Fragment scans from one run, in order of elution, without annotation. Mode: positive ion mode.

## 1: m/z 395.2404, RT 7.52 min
#mass/charge;I(rel)
353.1732;100
354.1743;40
355.1790;11
189.0122;10
393.2465;9
393.2050;8
289.1112;7
331.1840;7
268.1757;7
137.1363;7
152.0893;7
280.1634;6
171.0098;6
215.1769;6

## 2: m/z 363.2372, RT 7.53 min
#mass/charge;I(rel)
249.1476;100
345.2422;50
346.2496;31
275.1630;29
175.1090;27
193.0847;26
361.2334;19
237.1453;14
179.1050;13
250.1497;12
303.1927;11
329.2427;11
276.1649;9
347.2503;9

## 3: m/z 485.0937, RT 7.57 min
#mass/charge;I(rel)
347.2517;100
220.1092;83
362.1880;79
357.2132;76
245.1236;74
342.2450;70
151.1115;67
185.1302;67
409.3740;67
465.3233;67
289.2328;64
265.2017;63
141.0228;61
401.2925;61

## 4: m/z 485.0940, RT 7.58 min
#mass/charge;I(rel)
347.2519;100
173.0952;47
301.0711;46
483.3365;46
226.0597;45
137.0498;43
302.0640;42
356.2617;42
225.0614;41
482.3063;41
395.2312;39
134.1022;38
206.1244;38
253.1458;38

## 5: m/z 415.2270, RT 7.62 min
#mass/charge;I(rel)
347.2570;100
348.2566;27
349.2643;11
413.2626;11
124.0891;5
90.9778;5
387.1721;5
239.9260;4
216.1821;4
287.1617;4
214.1736;4
412.3307;4
413.3216;4
135.1206;4

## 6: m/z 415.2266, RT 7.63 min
#mass/charge;I(rel)
347.2567;100
348.2598;23
413.2685;11
189.0200;6
415.2216;6
349.2634;5
174.1366;5
309.0080;5
179.0690;4
233.1861;4
159.1138;4
123.1179;4
171.0072;4
377.2569;4

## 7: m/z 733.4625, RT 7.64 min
#mass/charge;I(rel)
409.2250;100
391.2170;80
411.2511;33
410.2303;33
347.2555;28
392.2191;27
412.2533;13
365.2063;12
348.2607;9
413.2665;9
395.2585;8
413.2277;7
335.1937;6
407.2072;6

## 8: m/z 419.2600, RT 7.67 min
#mass/charge;I(rel)
348.2570;100
305.1711;46
349.2556;30
347.2515;26
307.2747;24
416.1703;22
370.2462;22
139.0115;21
221.0636;21
152.1136;20
191.0389;19
108.9848;19
218.1233;18
278.2573;18

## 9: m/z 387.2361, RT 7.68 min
#mass/charge;I(rel)
341.2104;100
300.2054;57
369.2421;33
342.2106;24
370.2473;17
260.1738;15
301.2072;14
220.1451;14
209.1147;11
299.2022;11
221.1158;10
329.2065;10
233.1553;9
259.1662;9

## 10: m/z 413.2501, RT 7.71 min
#mass/charge;I(rel)
347.2563;100
411.2534;54
393.2336;39
365.2066;37
284.1736;32
397.1604;31
259.1245;26
301.1832;19
135.1161;18
174.1366;18
311.2159;18
255.1387;18
193.0774;17
392.2189;16

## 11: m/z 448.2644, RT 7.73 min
#mass/charge;I(rel)
371.2520;100
418.2610;73
417.2567;59
303.1411;40
333.1968;39
275.1623;38
369.2309;36
389.2603;36
109.1025;34
391.2536;34
202.0847;33
353.1586;31
223.1311;30
239.1560;30

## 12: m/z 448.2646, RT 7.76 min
#mass/charge;I(rel)
413.2659;100
431.2709;71
204.0129;63
204.0954;61
259.1629;60
202.1100;59
147.0921;58
270.2196;58
131.0797;57
197.0828;54
302.9956;54
325.2742;53
156.0714;52
253.0764;52

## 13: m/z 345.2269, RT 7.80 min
#mass/charge;I(rel)
343.2266;100
247.1683;66
189.1234;51
245.1508;47
203.1413;44
343.1820;38
121.1035;35
233.1523;35
133.1031;30
261.1436;24
259.2026;23
246.2124;22
143.0842;21
171.0098;21

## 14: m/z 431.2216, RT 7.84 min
#mass/charge;I(rel)
385.2334;100
363.2504;63
429.3746;38
275.1632;30
386.2410;30
345.2433;26
235.1298;19
364.2580;16
429.2686;15
415.2801;14
429.3207;14
142.0791;13
161.1300;13
231.2182;12

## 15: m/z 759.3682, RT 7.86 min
#mass/charge;I(rel)
419.1392;100
363.2519;81
235.1311;31
420.1422;27
364.2539;17
411.2462;9
275.1610;9
371.2553;8
345.2408;8
223.1317;5
236.1351;5
421.1439;5
346.2479;4
361.2277;4

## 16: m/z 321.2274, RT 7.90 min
#mass/charge;I(rel)
259.2037;100
277.2156;93
278.2274;68
319.2272;52
189.1625;49
257.1944;45
241.1958;43
303.2307;41
263.9073;39
249.2178;38
199.1297;38
217.1551;38
250.0907;36
142.0981;36

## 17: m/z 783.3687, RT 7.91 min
#mass/charge;I(rel)
387.2517;100
259.1319;71
419.1379;60
388.2551;33
389.2600;14
260.1318;13
420.1406;12
218.1287;10
370.2402;7
128.9536;7
369.2428;6
247.1298;6
167.0744;6
271.1991;5

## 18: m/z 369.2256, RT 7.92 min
#mass/charge;I(rel)
353.2458;100
321.2404;74
131.0846;67
135.0774;64
367.2243;63
277.2113;61
234.1198;56
350.2733;56
327.2260;55
301.1691;51
197.1274;48
186.1228;47
137.0615;46
313.1778;45

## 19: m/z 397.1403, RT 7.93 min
#mass/charge;I(rel)
395.2535;100
180.0921;64
179.0820;56
194.1102;52
165.0700;47
166.0740;38
273.0271;38
257.0713;36
153.0281;26
255.1130;24
266.0731;21
270.1362;21
306.1073;21
354.2289;21

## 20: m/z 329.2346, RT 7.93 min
#mass/charge;I(rel)
283.2046;100
241.1951;76
285.2216;65
157.1008;63
129.0711;60
171.1162;57
243.2090;55
128.0599;54
185.0949;52
143.0830;51
199.1120;46
267.2067;46
155.0834;44
135.1183;39

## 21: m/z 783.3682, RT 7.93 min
#mass/charge;I(rel)
387.2485;100
419.1362;51
389.2679;47
259.1306;47
388.2507;29
219.0966;24
420.1358;20
260.1390;10
421.1446;10
207.0955;9
215.1365;9
399.2417;8
385.2251;7
501.8344;7

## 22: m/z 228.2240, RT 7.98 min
#mass/charge;I(rel)
145.9309;100
128.9487;70
112.1109;53
110.0637;50
101.8905;49
167.0405;49
184.1131;49
184.9621;48
151.0330;46
195.1094;46
197.1077;44
141.0770;42
212.0641;41
130.9998;39

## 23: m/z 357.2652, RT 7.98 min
#mass/charge;I(rel)
131.0847;100
117.0707;93
311.2357;79
215.1791;70
187.1461;55
159.1188;47
191.1421;44
145.1006;43
157.0981;43
355.2705;42
161.1335;38
181.1279;35
226.1704;33
243.0649;33

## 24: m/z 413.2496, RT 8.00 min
#mass/charge;I(rel)
345.2417;100
327.0748;34
346.2423;33
396.2659;32
395.2654;30
367.2224;28
285.1840;28
326.2238;23
300.2029;20
277.2261;19
410.3771;18
205.0147;18
267.7747;17
301.1919;15

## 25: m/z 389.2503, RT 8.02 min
#mass/charge;I(rel)
387.2502;100
220.1017;56
167.0692;54
272.1742;49
161.1365;46
219.0983;46
119.0867;44
181.1012;44
179.0714;38
149.0197;37
370.2464;37
129.0663;36
255.1758;36
156.9875;35

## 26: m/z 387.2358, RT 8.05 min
#mass/charge;I(rel)
345.2373;100
179.0681;97
255.1730;74
219.1010;70
369.2387;47
302.1851;45
385.2370;44
220.1071;43
138.0651;42
385.2945;41
215.1501;35
384.2565;34
151.0795;31
294.1609;31

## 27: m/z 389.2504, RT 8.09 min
#mass/charge;I(rel)
179.0692;100
149.0229;25
372.2607;24
167.0318;20
265.1780;20
387.2493;18
371.2676;17
131.0842;15
200.1539;14
369.2386;13
317.2119;13
386.3112;12
373.2729;12
255.1687;12

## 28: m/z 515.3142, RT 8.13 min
#mass/charge;I(rel)
513.3558;100
495.3444;43
457.2865;40
483.3094;37
484.3088;32
325.2119;31
397.2639;31
301.1390;28
429.2920;27
481.3313;26
497.3286;24
177.0559;24
191.1177;23
498.3221;22

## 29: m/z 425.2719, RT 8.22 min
#mass/charge;I(rel)
411.1761;100
295.2029;60
349.2713;58
301.1396;53
423.2685;52
212.9547;44
219.1326;44
217.1192;43
423.3669;42
165.0938;41
240.1847;40
252.0476;40
357.2389;40
405.2003;40

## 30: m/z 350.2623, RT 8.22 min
#mass/charge;I(rel)
303.2307;100
285.2189;44
304.2340;30
277.2173;21
247.2057;21
107.0844;20
147.1149;20
331.2657;19
332.2747;19
119.0826;18
121.0988;17
175.1486;16
105.0695;15
145.1036;14

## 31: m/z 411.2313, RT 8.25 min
#mass/charge;I(rel)
273.0288;100
251.0466;21
409.2224;14
179.0835;14
352.2801;14
409.1938;12
408.3188;11
274.0284;11
287.1623;10
302.2520;10
340.1634;9
371.1752;9
291.0347;9
341.1981;9

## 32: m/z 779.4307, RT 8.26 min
#mass/charge;I(rel)
389.2661;100
390.2686;30
303.1910;28
371.2556;13
343.2231;12
262.1906;11
413.1868;10
413.2560;9
304.1974;7
273.0270;7
411.2492;6
391.2727;6
372.2652;6
291.1896;5

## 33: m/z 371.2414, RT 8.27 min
#mass/charge;I(rel)
327.2264;100
369.2393;44
261.1522;31
339.2314;30
133.1003;28
222.1149;28
167.0170;25
276.2684;25
121.1008;24
255.1123;24
187.1578;23
205.1138;23
215.1030;23
362.1792;23

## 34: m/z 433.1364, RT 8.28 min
#mass/charge;I(rel)
365.2647;100
251.0452;72
390.2918;66
226.9489;59
331.2616;51
391.3061;49
275.2406;42
366.2667;35
387.2472;34
303.2284;30
431.3037;29
357.2037;28
133.1013;28
132.0861;26

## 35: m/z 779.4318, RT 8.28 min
#mass/charge;I(rel)
389.2650;100
390.2697;33
303.1911;31
413.1817;19
261.1448;18
304.1951;13
365.2637;11
273.0284;10
371.2538;7
413.2653;7
343.2262;7
433.1559;7
262.1530;6
262.1923;6

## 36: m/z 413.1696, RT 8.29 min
#mass/charge;I(rel)
273.0274;100
411.1742;66
274.0276;15
244.1421;13
273.1410;12
395.2523;12
203.1015;12
411.2450;11
180.0919;8
312.1919;8
277.1858;6
175.0802;6
253.1550;6
164.0852;6

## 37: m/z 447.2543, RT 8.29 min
#mass/charge;I(rel)
345.2022;100
267.1562;69
346.2067;22
251.0454;13
347.2105;12
203.1054;12
268.1606;12
163.1484;11
258.7748;10
185.1364;10
307.2942;9
431.9476;9
445.3044;9
112.0540;9

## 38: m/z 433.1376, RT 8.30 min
#mass/charge;I(rel)
365.2659;100
366.2674;57
430.2707;48
387.2446;45
431.2671;38
251.0435;35
145.0953;25
173.1030;22
317.2193;22
122.0995;21
144.0925;21
361.2220;21
331.2047;20
331.2672;20

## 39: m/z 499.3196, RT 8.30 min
#mass/charge;I(rel)
467.3126;100
412.2936;50
481.3251;45
441.2953;37
225.0941;28
356.2276;26
413.2975;26
314.1889;25
257.1078;24
442.3000;24
131.0430;21
183.1421;21
365.2637;21
226.0984;20

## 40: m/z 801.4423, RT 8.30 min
#mass/charge;I(rel)
413.1820;100
413.2604;75
389.2668;43
221.1106;27
273.0285;26
411.2517;22
414.1904;20
447.2636;20
715.3988;19
716.3981;19
414.2671;19
251.0447;19
429.2616;18
391.2786;17

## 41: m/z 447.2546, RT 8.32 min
#mass/charge;I(rel)
267.1571;100
345.2049;70
346.2074;30
268.1581;24
269.1701;14
203.1037;11
111.0829;11
251.0426;11
221.1288;10
389.2206;9
139.0779;9
241.0832;8
112.9026;8
259.1017;8

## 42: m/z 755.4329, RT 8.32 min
#mass/charge;I(rel)
365.2667;100
413.1844;47
263.1621;47
366.2732;34
273.0313;15
347.2565;15
285.1464;13
264.1663;11
413.2634;9
433.1493;9
753.4767;8
345.2376;8
415.1980;6
755.4413;6

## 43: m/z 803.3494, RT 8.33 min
#mass/charge;I(rel)
413.1850;100
273.0267;32
414.1917;24
413.2633;18
433.1469;13
801.4910;12
285.1447;12
397.2800;11
395.2503;11
415.2791;11
411.1782;10
414.2661;10
274.0360;9
415.1882;9

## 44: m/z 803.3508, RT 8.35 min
#mass/charge;I(rel)
413.1850;100
414.1892;31
413.2651;30
273.0264;29
415.2811;16
395.2542;14
411.2450;10
417.2949;10
251.0503;9
237.0884;9
801.4798;9
414.2745;8
396.2599;8
397.2664;8

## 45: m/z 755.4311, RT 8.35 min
#mass/charge;I(rel)
365.2655;100
413.1841;46
347.2560;32
366.2671;31
369.2390;24
753.4878;19
345.2382;18
414.1912;17
273.0312;16
263.1592;14
413.2661;11
414.2716;11
433.1463;10
194.1236;10

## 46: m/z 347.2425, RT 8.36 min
#mass/charge;I(rel)
345.2409;100
303.2325;5
247.2058;4
277.2168;3
133.1037;3
345.1621;3
173.1265;3
149.0947;3
285.2214;3
161.0958;3
143.0652;2
119.0864;2
205.1956;2
248.2080;2

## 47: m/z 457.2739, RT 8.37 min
#mass/charge;I(rel)
413.1816;100
414.1900;53
273.0265;16
415.2001;14
165.0911;13
121.1119;7
293.2262;7
411.2395;7
179.0871;6
389.3026;6
454.3554;6
147.1183;6
131.0931;6
189.0167;6

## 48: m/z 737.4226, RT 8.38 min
#mass/charge;I(rel)
347.2551;100
345.2397;63
348.2584;26
346.2421;21
349.2582;6
413.1841;4
399.2855;4
389.2687;3
397.2681;3
475.3773;3
251.0486;2
261.1557;2
498.3792;2
345.3031;2

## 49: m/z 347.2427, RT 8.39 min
#mass/charge;I(rel)
345.2408;100
205.1595;4
303.2386;3
345.1837;1
245.1767;1
331.2646;1
345.1476;1
304.2360;1

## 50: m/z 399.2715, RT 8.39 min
#mass/charge;I(rel)
397.2698;100
357.1954;56
133.1006;42
184.0865;30
358.2213;29
153.0332;27
173.0919;26
224.1223;26
177.0878;26
233.1224;26
233.1528;26
155.0835;25
332.1988;25
103.1218;24

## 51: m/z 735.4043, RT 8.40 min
#mass/charge;I(rel)
345.2404;100
347.2568;99
348.2565;21
346.2448;19
413.1828;7
235.1315;7
399.2921;6
351.2305;5
474.3767;4
343.2250;4
273.0297;3
390.2586;3
111.0453;3
344.2341;3

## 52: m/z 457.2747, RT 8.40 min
#mass/charge;I(rel)
413.1857;100
414.1887;30
415.1898;10
367.2278;7
455.2767;6
273.0341;6
320.2154;5
425.3521;5
436.3942;5
267.1728;5
390.2783;5
411.2650;5
125.0934;5
135.0074;5

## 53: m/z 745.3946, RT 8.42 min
#mass/charge;I(rel)
355.2296;100
413.1841;43
356.2310;36
357.2057;23
414.1859;17
413.2672;16
399.2890;10
371.2637;9
403.2493;9
273.0290;9
251.0499;9
245.1168;8
427.2471;8
347.2492;8

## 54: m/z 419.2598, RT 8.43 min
#mass/charge;I(rel)
275.1616;100
417.3709;38
276.1650;32
417.2966;28
375.2948;22
416.2891;17
251.0463;17
252.0740;17
248.1837;16
364.2502;14
187.1448;14
111.1166;13
181.0131;13
207.0860;13

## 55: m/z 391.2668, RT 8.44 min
#mass/charge;I(rel)
251.0470;100
252.0502;12
153.0706;8
253.0522;6
233.0369;6
373.2714;5
149.0220;3
269.0647;3
152.0616;2
193.1214;2
277.1760;2
265.1735;2
176.1592;2
374.2758;2

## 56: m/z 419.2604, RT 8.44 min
#mass/charge;I(rel)
275.1619;100
171.1423;84
291.1685;83
416.2863;83
251.0481;74
151.0756;67
233.1373;67
383.2952;63
404.2719;63
309.1161;61
147.0920;59
365.9547;58
417.3575;58
128.9511;57

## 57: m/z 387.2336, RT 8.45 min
#mass/charge;I(rel)
251.0464;100
327.2295;70
328.2296;21
309.1966;12
120.0892;10
368.3839;10
149.0245;10
109.1013;10
269.2110;10
238.0799;9
241.0431;9
275.0070;9
315.2556;9
371.2431;9

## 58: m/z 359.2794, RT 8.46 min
#mass/charge;I(rel)
357.2023;100
357.2746;95
313.2496;69
143.0839;56
105.0696;54
133.0997;51
295.2498;50
146.1052;47
245.0808;43
161.1360;42
175.1456;42
263.2017;42
223.1726;38
261.1811;36

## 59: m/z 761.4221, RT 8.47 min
#mass/charge;I(rel)
371.2554;100
372.2576;19
524.3948;18
474.3776;17
391.2831;15
369.2372;14
236.1447;11
373.2722;10
759.4623;9
375.2220;9
415.2789;9
761.4168;9
759.5782;8
217.1105;8

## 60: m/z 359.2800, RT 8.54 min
#mass/charge;I(rel)
357.2025;100
313.2520;80
357.2798;67
145.0986;60
105.0720;41
119.0867;36
189.1647;32
211.1436;31
341.2800;27
175.1500;26
314.2548;26
311.2397;25
342.2926;25
161.1326;23

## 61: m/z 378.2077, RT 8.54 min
#mass/charge;I(rel)
376.2875;100
159.1193;83
182.0976;83
337.2106;76
358.2772;73
329.2433;67
105.0697;55
161.0936;50
369.2668;46
131.0842;45
317.2836;44
118.0609;42
143.0863;42
197.1297;42

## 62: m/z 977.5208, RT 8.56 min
#mass/charge;I(rel)
341.1348;100
409.2005;51
161.0572;49
273.1456;42
231.0605;40
339.1555;40
327.1901;40
410.2038;40
204.0356;36
423.2092;36
329.1983;35
605.3556;35
160.1176;34
179.0742;33

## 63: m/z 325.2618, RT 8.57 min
#mass/charge;I(rel)
279.2324;100
261.2209;27
280.2336;23
97.1027;17
165.1255;16
163.1170;15
251.2451;14
163.1463;13
153.1258;12
277.2393;11
167.1505;10
103.0591;10
159.1018;9
307.2697;9

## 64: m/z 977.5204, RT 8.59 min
#mass/charge;I(rel)
409.1990;100
441.1823;100
341.1334;92
245.1544;90
177.0531;80
340.1675;77
509.2445;75
477.2623;69
375.2868;68
271.0957;67
425.2693;66
365.2452;65
542.2462;60
339.1549;59

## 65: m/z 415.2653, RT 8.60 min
#mass/charge;I(rel)
413.2658;100
289.1761;70
413.1835;64
353.2466;54
329.2115;23
354.2487;22
397.2722;21
413.3237;19
301.1378;19
134.1022;18
246.1620;18
288.2041;17
273.0697;15
165.0541;14

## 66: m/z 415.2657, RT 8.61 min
#mass/charge;I(rel)
413.2640;100
353.2450;38
413.1853;30
289.1798;25
329.2095;24
246.1628;20
317.2101;15
397.2687;15
288.2027;14
354.2482;13
247.1602;13
248.1782;13
166.0953;11
290.1912;11

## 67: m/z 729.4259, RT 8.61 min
#mass/charge;I(rel)
375.2875;100
376.2905;33
377.2910;5
509.2932;4
373.2689;2
641.3663;2
597.3815;2
727.4567;2
415.2435;1
448.1794;1
374.2694;1
445.2488;1
327.1816;1
429.2461;1

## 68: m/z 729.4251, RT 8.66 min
#mass/charge;I(rel)
375.2880;100
727.4598;97
641.3663;58
642.3668;38
607.3535;37
343.2254;34
159.1177;33
711.4483;32
469.2603;32
376.2901;30
313.1800;29
247.1325;28
372.2548;27
597.3645;27

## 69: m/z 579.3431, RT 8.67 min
#mass/charge;I(rel)
301.2145;100
253.2255;46
577.3459;42
429.7101;38
151.0798;36
199.0464;35
439.2677;34
453.8395;33
577.4040;33
211.0543;32
302.0440;32
203.1442;31
259.0831;31
305.1545;31

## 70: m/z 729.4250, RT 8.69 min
#mass/charge;I(rel)
727.4567;100
361.2376;51
378.3029;48
173.0798;38
362.2435;38
395.2583;38
161.0565;36
641.3641;36
391.2840;35
249.1470;35
303.1950;34
363.2879;34
373.2786;34
335.2172;34

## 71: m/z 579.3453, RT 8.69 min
#mass/charge;I(rel)
577.3880;100
301.2054;81
563.4749;77
331.1837;68
171.1242;62
54.0384;61
229.0742;60
392.2778;60
516.2705;60
315.1974;59
542.8124;57
351.6867;54
362.2523;53
459.3857;53

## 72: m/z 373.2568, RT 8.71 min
#mass/charge;I(rel)
371.2525;100
275.2079;27
355.0676;25
329.2426;20
353.2028;19
328.2307;18
295.2899;18
279.2872;17
133.0119;16
191.1543;16
249.1150;16
370.7554;15
157.1021;15
109.1011;15

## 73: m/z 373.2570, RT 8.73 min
#mass/charge;I(rel)
329.2428;100
371.2543;60
355.0691;33
330.2444;22
357.0671;15
335.2905;13
356.0706;12
370.2398;11
266.9971;11
201.1681;11
333.2768;10
317.2805;10
229.1787;9
334.2833;9

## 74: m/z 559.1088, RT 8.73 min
#mass/charge;I(rel)
301.2112;100
357.0638;62
372.0991;58
119.0486;53
471.2975;48
224.0613;40
312.0999;40
207.0377;39
283.0555;38
502.3856;38
136.1144;37
546.4700;37
557.3731;37
201.1652;37

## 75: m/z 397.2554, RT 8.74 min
#mass/charge;I(rel)
395.2163;100
319.2530;87
157.1142;78
156.0956;77
321.2425;74
375.2208;74
168.1066;72
171.1131;72
395.3043;69
159.0786;64
314.2553;64
377.3015;63
123.1151;62
335.2839;62

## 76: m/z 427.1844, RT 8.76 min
#mass/charge;I(rel)
273.0273;100
226.9520;44
425.3008;35
291.0388;29
425.1880;27
345.2422;24
281.2026;22
312.6842;22
362.9373;22
385.1473;21
396.1570;20
425.3554;20
400.3271;20
143.0741;19

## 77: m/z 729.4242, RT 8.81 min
#mass/charge;I(rel)
727.4403;100
495.3062;51
641.3578;31
496.3143;24
163.0727;24
335.2183;20
497.3069;19
520.3445;19
301.1337;18
595.3682;18
418.2285;17
247.1315;16
529.3212;16
317.2148;15

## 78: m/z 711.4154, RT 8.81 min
#mass/charge;I(rel)
709.4241;100
511.2927;81
513.3171;63
402.2331;57
387.2447;46
709.1432;46
385.2745;44
317.2061;43
369.1974;43
443.2236;43
579.3690;42
633.3978;39
665.3990;39
305.1710;37

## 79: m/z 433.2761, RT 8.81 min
#mass/charge;I(rel)
226.9487;100
275.1591;56
350.2729;26
430.3155;24
218.1379;24
267.1949;22
431.2115;22
430.7821;21
116.0539;21
144.1045;20
149.0972;20
217.1954;20
107.0858;19
227.9577;19

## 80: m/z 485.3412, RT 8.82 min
#mass/charge;I(rel)
483.2986;100
483.2580;89
482.3330;82
447.1639;77
285.2018;61
121.0418;60
233.1187;56
257.1223;56
275.2113;56
90.9757;54
443.3409;54
482.5453;54
204.1063;51
329.2627;51

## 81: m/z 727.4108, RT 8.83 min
#mass/charge;I(rel)
495.3080;100
496.3079;44
317.1321;18
175.1487;15
415.2088;14
181.0768;13
469.2860;13
217.0809;13
231.1285;13
283.1700;12
397.2613;12
263.1600;12
277.1029;12
400.2318;12

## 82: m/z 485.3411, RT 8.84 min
#mass/charge;I(rel)
482.2619;100
399.2406;89
483.3298;75
483.2686;70
329.2012;69
158.9634;68
173.0846;68
297.2029;62
177.1694;61
469.3587;60
369.2852;58
398.8434;58
422.8303;58
250.1778;57

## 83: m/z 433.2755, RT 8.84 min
#mass/charge;I(rel)
275.1615;100
351.2857;71
226.9479;69
431.2447;64
431.3054;63
281.1740;51
349.2678;44
346.2404;43
233.1490;40
171.1238;38
149.0218;36
311.6751;36
247.1681;35
337.2407;35

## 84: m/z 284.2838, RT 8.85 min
#mass/charge;I(rel)
247.2391;100
139.1114;67
257.2552;60
123.1164;57
255.1925;53
121.0989;52
159.9690;50
167.1414;50
175.1042;50
206.1618;48
195.1687;47
281.9146;46
137.1314;45
267.1653;45

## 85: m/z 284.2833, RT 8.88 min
#mass/charge;I(rel)
247.2429;100
144.0593;97
153.1345;95
185.1532;86
167.1439;84
145.1147;81
113.0571;79
183.0697;79
135.1177;78
126.9722;71
139.0445;71
149.1290;71
163.1474;70
239.0236;70

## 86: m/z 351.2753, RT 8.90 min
#mass/charge;I(rel)
207.1739;100
305.2483;53
349.2696;37
349.1836;25
208.1761;13
306.2543;10
135.1153;5
107.0866;5
287.2392;4
193.1555;4
105.0674;4
187.1483;3
141.0902;3
109.0977;2

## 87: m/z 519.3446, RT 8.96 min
#mass/charge;I(rel)
393.3331;100
394.3363;40
517.3652;35
211.1495;23
392.3295;22
517.3271;22
299.2210;20
316.1823;18
285.2560;18
107.0890;17
471.3408;17
485.2948;17
404.2680;16
108.0210;16

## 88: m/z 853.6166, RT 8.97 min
#mass/charge;I(rel)
373.2723;100
503.3695;28
374.2737;19
504.3741;7
485.3540;3
385.1718;3
502.2672;3
377.2433;3
442.2839;3
343.0775;3
390.2543;3
376.2452;2
787.5081;2
324.1911;2

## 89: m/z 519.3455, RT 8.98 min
#mass/charge;I(rel)
393.3346;100
211.0585;31
394.3357;26
329.2418;12
345.2364;12
199.0876;11
517.3499;10
501.3539;9
119.0837;9
229.1635;9
517.3076;9
149.0196;8
364.2397;7
399.2239;7

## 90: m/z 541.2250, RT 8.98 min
#mass/charge;I(rel)
481.2215;100
416.3181;95
503.3700;95
484.2267;83
504.3607;74
119.0924;67
175.1543;64
415.3156;64
160.1251;63
191.0748;63
199.1107;61
203.1183;59
538.3795;57
113.0994;56

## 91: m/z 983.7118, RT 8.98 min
#mass/charge;I(rel)
503.3672;100
504.3702;31
505.3823;13
503.4557;6
541.2368;6
543.2552;5
226.9567;5
485.3624;5
639.4220;5
631.4554;4
672.3862;4
158.9612;4
193.0385;4
545.5280;4

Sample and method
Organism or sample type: Cyanobacteria
Instrument: maXis
Preparation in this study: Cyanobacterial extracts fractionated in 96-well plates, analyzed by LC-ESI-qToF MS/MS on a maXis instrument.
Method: LC-ESI-qToF MS/MS, maXis
Data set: Cyanobacteria
